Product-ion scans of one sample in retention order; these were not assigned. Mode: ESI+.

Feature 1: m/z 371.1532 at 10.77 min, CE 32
283.132/0.15
353.173/1.00

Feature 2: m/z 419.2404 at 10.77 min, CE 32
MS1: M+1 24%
152.099/0.01
369.139/0.03
387.131/0.05
388.137/0.01
401.239/0.05
419.243/1.00

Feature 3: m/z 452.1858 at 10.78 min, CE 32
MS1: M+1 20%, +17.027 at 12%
55.935/0.15
72.938/0.16
99.893/0.09
165.972/0.12
276.044/0.12
277.050/0.21
295.068/0.11
303.071/0.11
318.093/0.20
331.106/0.10
344.106/0.52
377.108/0.12
388.134/1.00
392.185/0.21
420.162/0.66

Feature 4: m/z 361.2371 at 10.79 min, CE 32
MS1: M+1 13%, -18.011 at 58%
81.070/0.20
93.070/0.13
95.085/0.24
99.080/0.14
105.070/0.12
119.086/0.21
129.070/0.15
131.086/0.19
145.102/0.16
159.117/0.16
171.117/0.14
183.116/0.13
185.132/0.13
213.128/0.12
307.204/0.21
325.217/0.67
343.228/1.00
361.235/0.72

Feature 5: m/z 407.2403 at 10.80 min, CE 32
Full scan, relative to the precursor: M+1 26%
91.055/0.02
199.021/0.04
227.046/0.02
265.055/0.07
277.055/0.02
283.062/0.17
337.099/0.03
345.114/0.02
353.122/0.02
357.198/0.03
371.131/0.38
372.135/0.02
375.206/0.04
387.129/0.02
389.140/0.75
390.148/0.03
407.244/1.00

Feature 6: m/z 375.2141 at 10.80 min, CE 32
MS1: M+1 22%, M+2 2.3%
357.202/0.02
375.214/1.00

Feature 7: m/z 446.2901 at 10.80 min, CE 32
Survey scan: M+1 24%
120.081/0.40
146.097/0.15
188.143/0.23
204.139/0.30
217.146/1.00
221.140/0.24
232.133/0.29
234.149/0.84
246.148/0.39
247.157/0.17
260.163/0.26
261.173/0.18
263.152/0.54
274.217/0.57
319.214/0.50
320.223/0.20
400.284/0.58
428.280/0.15

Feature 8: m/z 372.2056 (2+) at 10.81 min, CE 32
81.070/0.08
107.085/0.10
143.086/0.07
171.118/0.08
201.129/0.09
267.094/0.10
275.166/0.16
281.189/0.12
299.200/0.91
300.205/0.15
317.210/0.23
329.147/0.07
336.183/0.16
354.180/0.10
355.158/0.32
374.173/0.33
391.179/1.00
392.180/0.13

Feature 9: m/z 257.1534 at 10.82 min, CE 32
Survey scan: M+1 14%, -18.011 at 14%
91.054/0.09
117.070/0.11
129.070/0.15
131.086/0.21
141.070/0.08
143.086/0.29
145.065/0.14
147.081/0.08
155.086/0.13
157.100/0.09
159.081/0.36
173.096/0.08
197.131/0.09
211.148/0.10
221.133/0.09
229.159/0.11
239.142/0.23
257.151/1.00

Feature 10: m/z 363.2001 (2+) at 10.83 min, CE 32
81.070/0.04
145.101/0.04
183.117/0.04
201.128/0.04
257.151/0.04
275.166/0.07
281.189/0.05
299.200/0.34
300.202/0.06
317.210/0.09
329.142/0.04
336.186/0.06
355.161/0.13
373.168/1.00
373.277/0.04
374.171/0.16
391.179/0.32
392.178/0.05

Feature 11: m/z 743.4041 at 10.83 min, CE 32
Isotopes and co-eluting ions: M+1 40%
249.079/0.05
267.090/0.08
329.143/0.02
355.158/0.05
373.169/0.20
391.179/1.00
743.404/0.04

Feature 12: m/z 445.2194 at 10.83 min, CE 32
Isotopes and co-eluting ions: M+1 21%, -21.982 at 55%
251.061/0.01
371.128/0.01
389.132/0.03
407.153/0.01
427.207/0.01
445.219/1.00

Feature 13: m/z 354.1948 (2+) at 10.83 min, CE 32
81.070/0.06
99.081/0.05
129.070/0.03
143.086/0.03
145.101/0.03
159.118/0.04
171.117/0.04
201.129/0.05
275.166/0.07
281.190/0.04
299.201/0.29
300.204/0.13
317.215/0.07
318.217/0.11
329.144/0.03
373.168/1.00
374.171/0.15
391.179/0.23

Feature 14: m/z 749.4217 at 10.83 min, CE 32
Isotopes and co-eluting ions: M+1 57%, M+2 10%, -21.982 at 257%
379.186/0.09
397.196/1.00

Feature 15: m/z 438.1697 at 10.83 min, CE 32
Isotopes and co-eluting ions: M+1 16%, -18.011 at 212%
55.935/0.11
264.047/0.09
277.054/0.13
282.057/0.17
290.058/0.06
303.070/0.07
308.074/0.08
330.089/0.08
343.117/0.09
344.108/0.16
358.142/0.18
362.125/0.08
374.171/0.06
377.108/0.08
388.133/1.00
392.183/0.27
406.150/0.32
420.155/0.09

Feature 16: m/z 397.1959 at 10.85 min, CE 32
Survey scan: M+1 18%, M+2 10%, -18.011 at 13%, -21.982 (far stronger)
281.110/0.01
317.176/0.01
357.203/0.02
377.199/0.01
379.188/0.10
397.197/1.00

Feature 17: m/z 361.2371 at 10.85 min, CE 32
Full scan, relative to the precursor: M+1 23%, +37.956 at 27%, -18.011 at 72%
93.070/0.13
95.085/0.10
105.070/0.09
119.086/0.17
131.086/0.12
133.063/0.13
143.086/0.13
145.101/0.14
159.080/0.12
181.103/0.11
183.117/0.09
199.112/0.10
231.141/0.10
245.154/0.12
307.206/0.10
315.235/0.10
325.215/0.58
343.227/1.00

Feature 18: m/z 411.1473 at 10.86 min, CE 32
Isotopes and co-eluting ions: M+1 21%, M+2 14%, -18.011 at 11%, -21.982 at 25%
142.981/0.20
172.991/0.23
183.009/0.17
184.991/0.18
187.006/0.33
191.001/0.45
205.020/0.21
295.071/0.20
335.103/0.20
339.091/0.58
343.122/0.17
361.127/0.28
365.139/0.18
379.138/0.41
391.122/1.00
393.143/0.47
397.154/0.28
409.133/0.32

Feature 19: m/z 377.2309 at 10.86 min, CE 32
60.916/0.24
76.883/0.24
149.902/0.25
191.782/0.27
359.210/1.00

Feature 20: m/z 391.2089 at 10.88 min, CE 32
149.023/0.47
167.037/0.07
249.081/0.13
267.089/0.24
275.099/0.05
277.100/0.05
285.105/0.03
293.107/0.21
315.120/0.04
321.139/0.06
329.144/0.06
331.124/0.05
333.138/0.06
349.132/0.05
355.159/0.19
373.172/1.00
377.175/0.04

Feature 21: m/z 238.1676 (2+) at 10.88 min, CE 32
84.959/0.10
105.209/0.08
179.919/0.09
195.910/0.10
196.918/0.09
197.926/0.12
208.071/0.18
215.163/0.11
223.938/0.10
224.064/1.00
225.050/0.11
226.078/0.11
229.115/0.12
229.161/0.57
229.660/0.20
238.164/0.34
241.036/0.09
302.787/0.10

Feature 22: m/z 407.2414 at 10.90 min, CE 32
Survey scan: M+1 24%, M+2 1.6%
85.028/0.10
102.053/0.10
372.134/0.11
376.211/0.13
390.239/1.00

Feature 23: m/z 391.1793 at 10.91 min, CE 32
71.086/0.10
149.024/1.00
167.034/0.14
249.081/0.08
267.089/0.11
277.101/0.06
293.107/0.25
321.141/0.10
331.126/0.09
355.160/0.08
373.173/0.96
377.192/0.08

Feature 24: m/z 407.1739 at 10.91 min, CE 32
375.214/0.11
389.233/1.00

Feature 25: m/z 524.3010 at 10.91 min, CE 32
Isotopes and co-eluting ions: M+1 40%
242.116/0.04
256.134/0.10
396.267/0.03
478.296/0.06
506.284/0.04
524.301/1.00

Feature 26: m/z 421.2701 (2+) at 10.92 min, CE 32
68.519/0.05
112.795/0.05
345.117/0.10
353.140/0.19
371.146/0.71
389.150/0.81
403.168/1.00
784.644/0.05

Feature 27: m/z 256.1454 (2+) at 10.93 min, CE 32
60.081/0.23
85.029/1.00
88.040/0.33
93.070/0.20
95.085/0.25
144.102/0.19
147.589/0.27
160.596/0.19
162.112/0.63
167.605/0.54
168.926/0.17
174.612/0.42
195.636/0.44
196.921/0.51
203.937/0.18
214.929/0.24
241.955/0.34
242.929/0.29

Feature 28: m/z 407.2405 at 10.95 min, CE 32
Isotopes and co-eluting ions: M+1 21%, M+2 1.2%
371.149/0.01
375.214/0.01
389.136/0.01
389.241/0.04
407.243/1.00

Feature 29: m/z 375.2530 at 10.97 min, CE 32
81.069/0.13
99.080/0.15
343.226/0.11
357.203/1.00

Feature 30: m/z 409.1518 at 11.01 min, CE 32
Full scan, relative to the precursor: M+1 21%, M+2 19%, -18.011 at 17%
85.029/0.22
116.021/0.22
125.097/0.67
170.998/0.27
174.988/0.26
189.006/0.46
239.061/0.35
373.172/0.69
389.127/0.61
389.413/0.21
391.157/1.00

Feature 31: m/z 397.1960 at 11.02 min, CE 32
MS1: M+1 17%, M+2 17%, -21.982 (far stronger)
84.080/0.04
84.923/0.03
136.890/0.03
279.691/0.04
379.188/0.13
397.196/1.00

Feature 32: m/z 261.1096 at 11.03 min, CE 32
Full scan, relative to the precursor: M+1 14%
133.928/0.01
135.013/0.01
261.109/1.00

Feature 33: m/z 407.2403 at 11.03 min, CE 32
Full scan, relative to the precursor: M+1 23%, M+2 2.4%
265.063/0.01
337.132/0.01
371.138/0.02
375.207/0.01
389.132/0.04
389.232/0.02
407.241/1.00

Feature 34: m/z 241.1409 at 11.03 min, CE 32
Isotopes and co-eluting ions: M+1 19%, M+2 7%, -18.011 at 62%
55.935/0.06
84.960/0.11
99.081/0.06
105.034/0.20
181.101/0.09
183.912/0.82
196.922/0.06
201.922/0.27
203.938/0.08
209.115/1.00
227.025/0.11
227.939/0.22
229.004/0.20
229.915/0.09
241.145/0.96

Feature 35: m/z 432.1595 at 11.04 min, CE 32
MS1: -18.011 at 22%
81.070/0.58
425.322/0.54
432.161/1.00

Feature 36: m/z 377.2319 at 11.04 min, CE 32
69.070/0.49
80.947/0.52
131.084/0.64
323.202/0.60
341.209/1.00
355.916/0.53
359.221/0.92

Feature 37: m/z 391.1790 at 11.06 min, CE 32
55.935/0.04
72.938/0.07
149.023/0.45
149.047/0.03
167.036/0.05
192.997/0.04
225.081/0.04
243.093/0.05
249.082/0.04
267.095/0.10
277.098/0.04
315.125/0.04
321.147/0.06
331.123/0.04
333.136/0.03
353.122/0.04
355.152/0.11
373.151/1.00

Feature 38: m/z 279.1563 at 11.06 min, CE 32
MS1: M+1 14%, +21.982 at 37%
84.959/0.08
123.042/0.04
149.024/0.24
163.072/0.06
167.084/0.02
181.102/0.02
190.873/0.03
203.103/0.03
208.883/0.05
210.884/0.02
221.114/0.12
232.927/0.05
233.069/0.03
251.086/0.04
261.152/0.08
265.027/0.02
279.158/1.00

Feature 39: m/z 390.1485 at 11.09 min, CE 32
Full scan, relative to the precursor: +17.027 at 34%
55.935/0.33
357.199/0.45
358.205/0.65
372.146/1.00

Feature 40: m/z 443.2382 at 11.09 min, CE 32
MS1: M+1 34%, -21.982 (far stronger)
293.872/0.03
312.368/0.03
425.205/0.10
443.237/1.00

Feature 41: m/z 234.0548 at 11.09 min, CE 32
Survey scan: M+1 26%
55.935/0.24
72.937/0.27
84.960/0.46
90.948/0.43
102.949/0.17
132.130/0.15
145.050/1.00
145.964/0.21
174.052/0.60
202.049/0.91
220.027/0.26

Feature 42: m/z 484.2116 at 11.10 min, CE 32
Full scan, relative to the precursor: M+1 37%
58.088/0.90
67.054/1.00
135.827/0.89

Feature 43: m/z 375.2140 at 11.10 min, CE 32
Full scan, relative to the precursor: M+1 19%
357.204/0.17
375.214/1.00

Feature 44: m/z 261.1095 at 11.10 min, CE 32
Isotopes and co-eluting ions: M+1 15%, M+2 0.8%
135.013/0.01
139.074/0.01
261.109/1.00

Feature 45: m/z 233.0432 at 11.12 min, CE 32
56.965/0.03
84.960/0.21
99.080/0.11
100.991/0.09
102.971/0.03
127.006/0.04
155.038/0.28
156.991/0.04
171.006/0.07
173.049/0.79
175.001/0.05
183.034/0.07
187.000/0.08
189.016/0.13
191.059/0.16
201.045/1.00
205.011/0.19
219.021/0.36

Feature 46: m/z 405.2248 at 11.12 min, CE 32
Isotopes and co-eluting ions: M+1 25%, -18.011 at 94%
144.145/0.03
256.990/0.03
303.161/0.10
355.164/0.09
373.174/0.72
387.121/0.13
391.178/0.29
405.228/1.00

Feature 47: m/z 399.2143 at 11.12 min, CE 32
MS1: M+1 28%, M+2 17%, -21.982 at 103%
84.081/0.03
189.196/0.02
320.207/0.02
379.190/0.04
397.194/0.05
399.215/1.00

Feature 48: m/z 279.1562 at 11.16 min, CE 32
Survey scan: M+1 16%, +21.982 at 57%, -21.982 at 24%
72.937/0.03
80.948/0.06
84.960/0.13
149.024/0.32
181.101/0.04
208.883/0.08
214.917/0.05
216.996/0.04
232.927/0.11
233.070/0.10
235.013/0.06
251.079/0.05
279.159/1.00

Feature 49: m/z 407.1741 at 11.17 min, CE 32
154.121/0.18
337.123/0.58
371.150/0.34
375.211/0.52
389.144/1.00

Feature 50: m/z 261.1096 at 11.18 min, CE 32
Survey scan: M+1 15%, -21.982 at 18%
84.959/0.02
105.068/0.01
113.941/0.01
131.085/0.02
135.013/0.02
139.074/0.01
145.099/0.01
153.023/0.03
169.926/0.02
186.930/0.02
189.161/0.02
201.041/0.02
201.161/0.01
204.937/0.02
214.960/0.03
220.880/0.01
247.046/0.01
261.112/1.00

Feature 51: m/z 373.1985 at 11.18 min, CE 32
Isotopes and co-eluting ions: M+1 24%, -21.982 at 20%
355.187/0.05
373.199/1.00

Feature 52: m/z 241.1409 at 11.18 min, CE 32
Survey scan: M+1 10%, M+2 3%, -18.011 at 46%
55.935/0.06
84.960/0.08
99.081/0.06
105.034/0.17
182.941/0.07
183.912/0.70
185.927/0.05
201.923/0.21
203.942/0.05
209.115/0.96
209.157/0.08
213.920/0.05
226.922/0.04
227.023/0.09
227.939/0.17
229.003/0.17
229.921/0.05
241.142/1.00

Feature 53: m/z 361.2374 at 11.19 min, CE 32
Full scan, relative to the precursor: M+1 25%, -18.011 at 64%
81.070/0.42
91.055/0.18
93.069/0.22
95.085/0.24
99.081/0.18
105.070/0.20
107.084/0.16
119.086/0.29
131.085/0.19
145.102/0.16
171.115/0.16
173.127/0.16
213.128/0.26
231.135/0.15
307.206/0.19
315.232/0.15
325.217/0.79
343.228/1.00

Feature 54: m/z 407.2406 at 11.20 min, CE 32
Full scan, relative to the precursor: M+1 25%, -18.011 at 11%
302.797/0.27
335.738/0.30
337.130/0.51
375.211/0.61
389.150/1.00

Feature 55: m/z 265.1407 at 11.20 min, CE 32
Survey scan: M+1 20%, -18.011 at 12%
72.937/0.44
84.960/0.58
135.027/0.24
176.899/0.28
202.988/0.64
205.076/0.40
208.885/0.34
220.996/1.00
227.952/0.48
232.929/0.33
232.999/0.48
236.957/0.31
237.910/0.55
241.943/0.27
251.007/0.52

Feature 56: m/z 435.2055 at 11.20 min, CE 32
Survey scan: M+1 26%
321.124/0.08
373.162/0.09
389.165/0.07
399.177/0.08
417.191/0.24
435.204/1.00

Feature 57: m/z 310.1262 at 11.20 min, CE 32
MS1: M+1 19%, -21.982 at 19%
72.937/0.34
141.016/0.96
176.986/0.45
208.881/0.74
219.870/0.47
253.865/0.47
263.127/1.00
263.896/0.61
264.874/0.60
284.878/0.63
296.917/0.36
310.125/0.61

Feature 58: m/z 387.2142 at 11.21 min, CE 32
272.214/0.04
285.148/0.10
298.176/0.04
317.106/0.09
355.187/1.00
369.133/0.08
387.211/0.55

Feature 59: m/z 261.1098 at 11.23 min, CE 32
84.959/0.16
123.042/0.07
131.084/0.07
133.018/0.06
135.012/0.23
153.022/0.19
168.920/0.08
173.048/0.09
186.929/0.10
201.043/0.16
203.104/1.00
203.938/0.07
204.937/0.12
214.958/0.15
219.016/0.11
232.969/0.10
247.048/0.08
253.919/0.07

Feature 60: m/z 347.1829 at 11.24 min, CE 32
121.068/0.11
157.103/0.13
162.989/0.14
178.986/0.12
181.002/0.17
199.109/0.10
206.927/0.14
211.152/0.11
219.057/0.10
233.072/0.13
297.183/0.16
302.797/0.11
315.193/0.21
347.179/1.00

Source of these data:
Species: Homo sapiens
Acquired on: Thermo Q Exactive HF-X Orbitrap
Birth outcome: Not-live birth
Material: seminal plasma
Clinical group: normal semen quality
Sample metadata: chromatography: Reversed phase; Acquity UPLC HSS T3 C18 (100 x 2.1mm, 1.8um); seminal quality: NSQ
Dataset: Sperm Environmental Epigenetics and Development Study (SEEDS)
